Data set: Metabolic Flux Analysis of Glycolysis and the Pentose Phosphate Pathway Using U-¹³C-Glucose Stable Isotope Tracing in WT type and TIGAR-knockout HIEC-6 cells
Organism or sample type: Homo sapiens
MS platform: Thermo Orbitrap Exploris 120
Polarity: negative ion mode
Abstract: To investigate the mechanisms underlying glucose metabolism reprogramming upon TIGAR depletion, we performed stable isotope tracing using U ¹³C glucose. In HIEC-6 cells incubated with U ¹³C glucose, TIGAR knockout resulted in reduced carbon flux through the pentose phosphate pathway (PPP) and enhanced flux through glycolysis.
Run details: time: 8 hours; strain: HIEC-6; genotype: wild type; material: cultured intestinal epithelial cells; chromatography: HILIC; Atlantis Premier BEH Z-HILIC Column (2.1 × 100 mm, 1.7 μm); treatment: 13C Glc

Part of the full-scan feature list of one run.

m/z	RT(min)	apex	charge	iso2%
429.1950	0.35	1.6e6	1	-
163.8403	0.35	9.4e5	-	-
410.2216	0.35	8.4e5	1	42
457.2263	0.35	6.4e5	1	26
277.1661	0.35	5.8e5	-	-
819.5183	0.35	5.4e5	1	18
390.2398	0.35	2.1e5	-	-
507.2881	0.35	1.7e5	-	-
99.9258	0.36	4.4e5	-	-
447.2705	0.36	3.5e5	-	-
233.1547	0.36	3.0e5	1	-
513.1222	0.36	2.7e5	-	-
337.2056	0.36	2.6e5	-	-
353.2157	0.36	1.9e5	-	-
355.2642	0.36	1.9e5	-	-
475.2618	0.36	1.8e5	-	-
132.9002	0.36	5.1e5	-	-
309.2800	0.36	4.5e5	-	-
413.1971	0.36	4.4e5	-	-
137.8919	0.36	3.9e5	-	-
383.1895	0.36	3.1e5	-	-
449.1736	0.36	3.0e5	1	-
297.2800	0.36	2.9e5	-	-
331.2643	0.36	2.8e5	-	-
240.0593	0.36	2.6e5	-	-
368.2417	0.36	2.2e5	-	-
421.2030	0.36	2.0e5	-	-
817.5023	0.36	2.0e5	1	-
317.1394	0.36	2.0e5	-	-
167.1441	0.36	1.9e5	-	-
239.0597	0.37	1.3e6	-	-
211.1340	0.37	8.5e5	1	-
697.4686	0.37	7.1e5	1	-
613.5412	0.37	4.4e5	1	-
589.5176	0.37	3.8e5	-	-
381.2409	0.37	3.2e5	-	-
307.2643	0.37	3.1e5	-	-
407.1874	0.37	2.7e5	-	-
295.2642	0.37	2.6e5	-	-
489.3253	0.37	2.4e5	-	-
323.2570	0.37	2.3e5	-	-
460.2242	0.37	2.1e5	-	-
630.4850	0.37	1.8e6	1	9
293.1798	0.37	1.3e6	1	-
305.2486	0.37	1.1e6	1	-
669.4373	0.37	1.0e6	1	-
224.0279	0.37	9.5e5	-	-
395.2437	0.37	7.0e5	1	-
363.2516	0.37	6.0e5	-	-
538.4112	0.37	2.0e5	-	-
310.2833	0.37	1.7e5	-	-
279.1636	0.38	1.3e6	1	-
309.1745	0.38	9.9e5	-	-
561.4864	0.38	9.3e5	1	-
201.0710	0.38	9.3e5	1	17
341.2696	0.38	9.2e5	1	-
864.5761	0.38	6.2e5	1	-
221.1547	0.38	5.0e5	-	-
289.0871	0.38	4.9e5	-	-
157.0239	0.38	4.6e5	-	-
890.5911	0.38	3.1e5	-	-
355.1580	0.38	2.7e5	-	-
489.2128	0.38	2.6e5	-	-
656.5006	0.38	2.5e5	-	-
70.8164	0.38	2.1e5	-	-
393.1716	0.38	1.9e5	-	-
559.4707	0.38	1.9e5	-	-
396.1460	0.38	1.8e5	-	-
267.2329	0.38	1.7e6	1	-
155.0269	0.38	1.4e6	-	-
838.5606	0.38	6.3e5	1	-
411.2390	0.38	4.3e5	-	-
892.6067	0.38	3.6e5	1	-
869.6089	0.38	3.1e5	-	-
373.0451	0.38	2.8e5	-	-
789.5480	0.38	2.7e5	-	-
187.0975	0.38	2.1e5	-	-
381.2318	0.38	2.0e5	-	-
441.2528	0.38	1.9e5	-	-
254.9577	0.38	1.7e5	-	-
210.0772	0.38	1.7e5	-	-
153.8686	0.38	1.7e5	-	-
840.5761	0.38	1.5e6	1	-
866.5919	0.38	1.5e6	1	-
844.6076	0.38	1.4e6	1	-
533.4551	0.38	1.2e6	1	-
184.9843	0.38	1.2e6	-	-
768.5185	0.38	6.8e5	-	-
422.3276	0.38	6.1e5	1	-
794.5335	0.38	6.1e5	-	-
299.2016	0.38	5.7e5	-	-
200.0120	0.38	5.6e5	-	-
426.9679	0.38	5.2e5	-	-
166.0510	0.38	4.9e5	-	-
431.1948	0.38	4.5e5	-	-
353.2003	0.38	4.2e5	-	-
101.0608	0.38	4.0e5	-	-
432.1926	0.38	3.6e5	-	-
847.6212	0.38	2.7e5	-	-
824.5804	0.38	2.6e5	1	-
585.5101	0.38	2.6e5	-	-
812.5446	0.38	2.2e5	-	-
474.2338	0.38	2.2e5	-	-
646.5778	0.38	1.9e5	-	-
255.5087	0.38	1.9e5	-	-
749.5527	0.38	1.8e5	-	-
501.2423	0.38	1.7e5	-	-
297.2435	0.39	1.5e6	-	-
249.1496	0.39	1.3e6	1	-
450.3589	0.39	8.0e5	1	-
370.2784	0.39	6.4e5	1	-
323.2203	0.39	5.6e5	-	-
277.2173	0.39	5.4e5	-	-
193.0870	0.39	5.0e5	-	-
814.5604	0.39	4.8e5	1	-
419.2390	0.39	4.6e5	-	-
171.1027	0.39	4.0e5	-	-
461.2941	0.39	3.7e5	-	-
830.5919	0.39	3.1e5	-	-
340.2102	0.39	2.8e5	-	-
397.2264	0.39	2.8e5	-	-
210.1581	0.39	2.4e5	-	-
300.2052	0.39	2.0e5	-	-
490.2296	0.39	2.0e5	-	-
247.1704	0.39	1.8e5	-	-
85.0295	0.39	1.8e5	-	-
628.4128	0.39	1.8e5	-	-
794.5716	0.39	1.7e5	-	-
514.1961	0.39	1.7e5	-	-
168.9894	0.39	1.7e6	-	-
868.6068	0.39	7.9e5	-	-
788.5447	0.39	7.4e5	-	-
353.2098	0.39	5.2e5	-	-
746.5131	0.39	3.8e5	1	-
251.2016	0.39	3.7e5	-	-
697.3916	0.39	3.6e5	1	-
239.2017	0.39	3.3e5	-	-
720.4978	0.39	2.4e5	-	-
776.5441	0.39	1.8e5	-	-
722.5341	0.40	1.0e6	1	11
842.5919	0.40	6.7e5	1	-
354.2472	0.40	5.5e5	1	-
445.1867	0.40	5.0e5	-	-
165.0409	0.40	4.9e5	-	-
152.0354	0.40	4.4e5	-	-
796.5495	0.40	4.4e5	-	-
748.5497	0.40	3.9e5	-	-
147.0452	0.40	3.6e5	-	-
356.2628	0.40	3.5e5	-	-
795.5372	0.40	2.7e5	-	-
238.0722	0.40	2.6e5	-	-
505.2078	0.40	2.5e5	-	-
618.5467	0.40	2.5e5	-	-
846.6175	0.40	2.4e5	-	-
149.0096	0.40	2.3e5	-	-
447.2153	0.40	1.9e5	-	-
774.5456	0.40	1.9e5	-	-
694.4819	0.40	1.7e5	-	-
342.2472	0.40	6.9e5	-	-
556.2681	0.40	6.1e5	1	-
804.5759	0.40	5.3e5	1	-
748.5282	0.40	4.7e5	1	-
722.5130	0.40	4.7e5	1	-
762.5288	0.40	4.4e5	1	74
249.1861	0.40	3.8e5	-	-
299.0265	0.40	3.4e5	-	-
481.1636	0.40	3.3e5	-	-
298.2468	0.40	3.2e5	-	-
764.5442	0.40	3.0e5	-	-
769.5216	0.40	3.0e5	-	-
793.5712	0.40	2.5e5	-	-
746.5341	0.40	2.3e5	-	-
357.1496	0.40	2.1e5	-	-
313.1916	0.40	1.8e5	-	-
831.5947	0.40	1.7e5	-	-
690.4504	0.41	1.1e6	1	-
664.4347	0.41	6.0e5	1	-
149.0608	0.41	5.3e5	-	-
365.1394	0.41	4.6e5	1	-
283.1105	0.41	4.5e5	-	-
309.2047	0.41	4.1e5	-	-
225.1860	0.41	4.1e5	-	-
720.5186	0.41	3.8e5	1	-
766.5389	0.41	3.7e5	-	-
275.1688	0.41	3.5e5	-	-
668.4564	0.41	3.1e5	-	-
802.5600	0.41	2.7e5	-	-
788.5236	0.41	2.3e5	-	-
309.1531	0.41	2.1e5	-	-
388.2527	0.41	2.0e5	-	-
299.2592	0.41	9.2e5	1	-
762.5081	0.41	2.0e5	-	-
580.2676	0.41	1.9e5	-	-
155.0714	0.41	1.9e5	-	-
129.0558	0.41	1.8e5	-	-
213.1860	0.42	1.3e6	1	-
328.2313	0.42	4.0e5	1	-
241.1446	0.42	2.1e5	-	-
255.1968	0.42	1.9e5	-	-
195.1391	0.42	1.1e6	1	-
667.4539	0.42	9.8e5	-	-
239.1289	0.42	7.0e5	1	-
144.0455	0.42	4.2e5	1	-
298.1296	0.42	2.8e5	-	-
150.0019	0.42	2.5e5	-	-
709.4493	0.42	2.0e5	-	-
736.4768	0.42	1.9e5	-	-
790.5390	0.42	1.8e5	-	-
269.2123	0.43	1.1e6	1	-
295.2280	0.43	3.5e5	1	-
197.0204	0.43	3.4e5	-	-
151.0401	0.43	2.6e5	-	-
680.4144	0.43	2.2e5	-	-
248.9733	0.43	1.9e5	-	-
168.9894	0.43	1.7e6	-	-
235.1704	0.43	5.5e5	1	-
207.1391	0.43	3.1e5	-	-
191.1805	0.43	2.4e5	-	-
277.1810	0.43	2.1e5	-	-
121.0295	0.43	1.4e6	-	-
708.4458	0.43	5.8e5	-	-
224.0565	0.43	3.8e5	-	-
197.1547	0.43	3.4e5	-	-
734.4612	0.43	2.4e5	-	-
283.2556	0.43	1.7e5	-	-
271.2279	0.44	1.2e6	1	-
185.1547	0.44	1.2e6	1	-
225.0720	0.44	4.9e5	-	-
233.1547	0.44	2.9e5	-	-
759.5657	0.45	5.7e5	-	-
761.5818	0.46	7.2e5	1	-
84.9906	0.46	5.2e5	-	-
369.0565	0.46	4.5e5	1	-
277.1446	0.46	4.2e5	1	-
230.9969	0.46	9.1e5	1	-
630.3413	0.46	8.1e5	1	-
733.5504	0.46	3.2e5	-	-
163.8403	0.46	3.1e5	-	-
760.5692	0.46	2.9e5	-	-
353.0489	0.47	1.4e6	1	6
608.3570	0.47	3.2e5	-	-
146.9660	0.47	2.7e5	-	-
183.0047	0.47	1.8e6	1	-
273.1272	0.47	9.0e5	2	-
241.0731	0.47	5.1e5	1	-
201.0227	0.47	2.7e5	-	-
582.3418	0.47	2.6e5	-	-
236.0963	0.48	3.1e5	-	-
165.8373	0.48	2.9e5	-	-
556.3050	0.48	2.2e5	1	-
93.0094	0.48	2.2e5	-	-
162.9824	0.48	9.8e5	-	-
309.1705	0.48	3.3e5	1	-
99.0087	0.48	2.7e5	-	-
236.1054	0.49	9.3e5	1	-
221.1547	0.49	5.7e5	1	-
118.9926	0.49	6.7e5	-	-
238.9129	0.49	3.6e5	-	-
472.2188	0.49	2.7e5	-	-
225.0076	0.49	2.4e5	-	-
554.2893	0.50	1.2e6	1	-
239.1263	0.50	3.9e5	-	-
98.9491	0.50	2.3e5	-	-
99.0088	0.50	3.7e5	-	-
610.2763	0.50	3.5e5	1	-
834.5292	0.50	2.1e5	1	-
629.2010	0.50	1.7e5	-	-
136.8917	0.51	1.5e6	-	-
414.2134	0.51	1.4e6	1	3
135.8948	0.51	6.0e5	-	-
506.2888	0.51	1.0e6	1	5
213.1496	0.51	2.6e5	-	-
887.5523	0.52	1.8e5	-	-
628.1985	0.52	4.1e5	-	-
161.9357	0.52	2.1e5	-	-
225.1496	0.52	1.8e5	-	-
269.1395	0.52	7.9e5	1	-
481.2765	0.52	2.2e5	-	-
72.9931	0.52	1.9e5	-	-
883.5343	0.53	5.5e5	1	-
143.1078	0.53	1.4e6	1	-
270.2075	0.53	2.9e5	1	-
226.0180	0.53	2.6e5	-	-
504.2734	0.53	2.1e5	1	-
136.8917	0.54	1.5e6	-	-
555.2726	0.54	1.0e6	1	-
885.5500	0.54	9.9e5	1	-
628.3623	0.54	9.6e5	1	-
480.2732	0.54	9.2e5	-	-
558.3336	0.54	3.0e5	1	38
273.1343	0.54	2.8e5	-	-
640.2924	0.54	2.3e5	1	-
163.0612	0.54	1.9e5	-	-
608.3935	0.54	1.8e5	1	-
333.1111	0.54	1.7e5	-	-
297.1344	0.54	1.5e6	1	-
526.2576	0.54	1.3e6	1	-
626.3463	0.54	1.2e6	1	-
508.3409	0.54	8.2e5	1	-
329.2334	0.54	6.0e5	1	-
135.8948	0.54	5.4e5	-	-
565.3623	0.54	3.8e5	-	-
478.2576	0.54	3.8e5	1	-
509.2884	0.54	3.8e5	1	-
583.3598	0.54	3.1e5	1	-
557.3200	0.54	2.6e5	-	-
563.3467	0.54	2.6e5	1	-
662.3653	0.54	2.5e5	1	-
557.2885	0.54	2.1e5	-	-
199.1339	0.54	2.0e5	-	-
602.3464	0.55	1.6e6	1	-
568.3621	0.55	7.2e5	1	-
578.3464	0.55	7.1e5	1	-
604.3625	0.55	6.9e5	1	-
506.3251	0.55	6.6e5	1	-
636.3494	0.55	4.3e5	1	-
335.1476	0.55	2.9e5	-	-
353.0697	0.55	2.6e5	-	-
612.2612	0.55	2.6e5	1	-
185.1183	0.55	2.3e5	-	-
256.1919	0.55	2.0e5	-	-
529.2581	0.55	1.9e5	1	-
531.2725	0.55	1.9e5	-	-
540.3671	0.55	1.9e5	1	-
215.1653	0.55	1.9e5	-	-
638.2766	0.55	1.9e5	-	-
228.1029	0.55	1.8e5	-	-
237.1496	0.55	1.7e5	-	-
566.3827	0.55	1.7e5	-	-
552.3307	0.55	1.4e6	1	-
526.2943	0.55	1.2e6	1	-
401.0878	0.55	8.0e5	1	-
540.3308	0.55	5.8e5	1	-
537.3310	0.55	5.5e5	1	-
464.3146	0.55	5.2e5	1	-
462.2990	0.55	5.1e5	1	-
600.3309	0.55	4.9e5	1	-
526.3143	0.55	4.2e5	1	61
530.3011	0.55	4.2e5	1	29
566.3463	0.55	4.0e5	1	-
664.3812	0.55	3.3e5	-	-
258.9722	0.55	2.6e5	-	-
600.2039	0.55	2.5e5	1	-
487.3057	0.55	2.3e5	-	-
435.2516	0.55	2.3e5	-	-
255.1602	0.55	1.9e5	-	-
502.2949	0.55	1.8e5	1	-
498.2628	0.56	9.7e5	1	-
172.9914	0.56	8.0e5	-	-
452.2783	0.56	7.9e5	1	-
436.2833	0.56	5.9e5	1	-
277.0177	0.56	4.5e5	-	-
349.1059	0.56	4.2e5	-	-
181.0506	0.56	3.3e5	-	-
365.1176	0.56	3.2e5	-	-
177.0921	0.56	3.1e5	-	-
149.0608	0.56	3.0e5	-	-
94.0298	0.56	2.9e5	-	-
444.2239	0.56	2.9e5	-	-
678.3988	0.56	2.6e5	1	-
514.3246	0.56	2.5e5	-	-
221.0819	0.56	2.4e5	-	-
450.2626	0.56	2.3e5	-	-
483.1696	0.56	1.9e5	-	-
476.2783	0.56	1.7e5	-	-
466.2938	0.56	1.7e5	-	-
287.1401	0.56	1.7e5	-	-
285.1262	0.56	8.3e5	1	-
329.1905	0.56	6.1e5	-	-
134.0472	0.56	3.6e5	-	-
697.3572	0.56	2.5e5	-	-
248.0800	0.56	2.2e5	-	-
168.9894	0.57	1.3e6	-	-
498.2895	0.57	1.1e6	1	-
380.2207	0.57	3.4e5	1	-
333.0915	0.57	3.3e5	1	-
418.0691	0.57	2.7e5	-	-
342.1013	0.57	1.7e5	-	-
433.0167	0.57	9.4e5	1	5
289.1017	0.57	7.7e5	1	7
389.0269	0.57	6.3e5	1	-
74.0070	0.57	5.7e5	-	-
166.0146	0.57	2.2e5	-	-
415.0945	0.57	2.0e5	1	-
160.9355	0.58	1.4e6	-	-
141.0169	0.59	1.5e6	-	-
112.9856	0.60	1.2e6	1	-
154.9474	0.60	2.5e5	-	-
188.9863	0.60	2.3e5	-	-
195.9058	0.61	3.9e5	-	-
235.9737	0.61	1.3e6	-	-
168.9894	0.61	1.2e6	-	-
135.8948	0.61	4.6e5	-	-
160.9356	0.62	1.2e6	-	-
146.9660	0.62	3.8e5	-	-
114.9493	0.62	3.4e5	-	-
118.9269	0.63	2.9e5	-	-
236.9528	0.63	1.8e5	-	-
117.9287	0.64	1.1e6	-	-
161.9136	0.64	2.7e5	-	-
